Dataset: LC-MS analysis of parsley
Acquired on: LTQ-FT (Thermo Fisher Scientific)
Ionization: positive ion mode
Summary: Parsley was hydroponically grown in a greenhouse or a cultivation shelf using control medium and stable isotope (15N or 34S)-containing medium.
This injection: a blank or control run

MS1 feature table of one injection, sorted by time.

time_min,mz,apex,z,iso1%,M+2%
9.42,324.2067,9.0e3,-,-,-
9.42,649.9852,8.5e3,-,-,-
9.42,526.1817,8.5e3,-,-,-
9.42,480.4292,6.7e3,-,-,-
9.42,1104.9561,4.9e3,-,-,-
9.46,581.5789,7.2e3,-,-,-
9.53,249.2058,7.6e3,1,18,-
9.64,650.0383,5.4e3,-,-,-
9.68,581.5861,7.8e3,-,-,-
9.68,613.8952,6.0e3,-,-,-
9.68,480.4424,5.3e3,-,-,-
9.68,690.6277,5.0e3,-,-,-
9.68,1381.2114,5.0e3,-,-,-
9.68,552.5067,4.7e3,-,-,-
9.68,849.9983,4.3e3,-,-,-
9.72,266.2324,7.8e3,-,-,-
9.72,526.1970,7.4e3,-,-,-
9.75,249.2059,6.7e3,-,-,-
9.79,650.0230,6.2e3,-,-,-
9.79,736.6888,4.7e3,-,-,-
9.87,736.6696,5.4e3,-,-,-
9.87,1104.9808,4.1e3,-,-,-
9.94,581.5774,6.6e3,-,-,-
9.94,526.1908,5.9e3,-,-,-
9.94,613.8889,4.2e3,-,-,-
9.94,172.1695,4.1e3,-,-,-
9.98,650.0169,7.3e3,-,-,-
10.02,581.5940,8.2e3,-,-,-
10.02,249.2058,7.6e3,1,18,-
10.02,526.2032,7.1e3,-,-,-
10.02,736.6826,5.3e3,-,-,-
10.02,1381.2412,5.0e3,-,-,-
10.02,552.5139,4.6e3,-,-,-
10.02,1105.0080,4.3e3,-,-,-
10.09,287.2214,6.7e3,1,25,-
10.09,650.0253,6.2e3,-,-,-
10.13,392.2872,5.3e3,-,-,-
10.16,526.2098,7.5e3,-,-,-
10.16,172.1689,4.3e3,-,-,-
10.24,581.5993,8.3e3,-,-,-
10.24,613.9090,5.9e3,-,-,-
10.24,480.4533,5.5e3,-,-,-
10.28,552.5235,4.7e3,-,-,-
10.28,294.2636,4.1e3,-,-,-
10.31,526.2160,6.6e3,-,-,-
10.31,650.0321,5.8e3,-,-,-
10.39,172.1691,4.4e3,-,-,-
10.46,581.5869,7.6e3,-,-,-
10.46,613.8963,5.4e3,-,-,-
10.46,480.4407,4.9e3,-,-,-
10.46,849.9990,4.2e3,-,-,-
10.50,309.2033,5.2e3,-,-,-
10.54,413.2657,7.8e3,1,42,-
10.57,566.8877,9.4e3,-,-,-
10.57,226.9514,7.4e3,-,-,-
10.57,702.8622,6.7e3,-,-,-
10.57,770.8495,5.2e3,-,-,-
10.68,480.4625,5.0e3,-,-,-
10.68,736.7034,5.0e3,-,-,-
10.68,690.6548,5.0e3,-,-,-
10.68,552.5303,4.2e3,-,-,-
10.72,581.6097,7.4e3,-,-,-
10.72,650.0307,6.9e3,-,-,-
10.72,526.2196,6.6e3,-,-,-
10.72,613.9205,5.3e3,-,-,-
10.79,480.4678,5.6e3,-,-,-
10.79,690.6633,4.8e3,-,-,-
10.83,581.6179,7.9e3,-,-,-
10.83,526.2247,7.1e3,-,-,-
10.83,650.0415,6.4e3,-,-,-
10.91,304.2479,6.6e3,-,-,-
11.06,650.0022,7.0e3,-,-,-
11.06,287.2214,6.3e3,-,-,-
11.06,613.8910,5.1e3,-,-,-
11.09,480.4394,4.7e3,-,-,-
11.13,266.2324,7.2e3,-,-,-
11.17,249.2059,8.1e3,-,-,-
11.17,526.2276,7.4e3,-,-,-
11.17,480.4711,5.6e3,-,-,-
11.24,650.0057,6.8e3,-,-,-
11.24,172.1694,5.0e3,-,-,-
11.28,581.5996,7.1e3,-,-,-
11.28,613.9097,4.5e3,-,-,-
11.35,526.2031,7.0e3,-,-,-
11.35,480.4473,4.9e3,-,-,-
11.35,172.1697,4.1e3,-,-,-
11.43,294.2636,4.3e3,-,-,-
11.50,581.6207,6.4e3,-,-,-
11.50,650.0460,6.0e3,-,-,-
11.54,232.9800,4.9e3,-,-,-
11.54,172.1696,4.3e3,-,-,-
11.61,581.5771,7.0e3,-,-,-
11.61,649.9959,5.9e3,-,-,-
11.61,613.8854,5.4e3,-,-,-
11.61,736.6568,4.4e3,-,-,-
11.65,650.0210,6.1e3,-,-,-
11.65,736.6867,4.1e3,-,-,-
11.69,581.6103,5.2e3,-,-,-
11.69,526.2195,5.0e3,-,-,-
11.72,650.0327,5.5e3,-,-,-
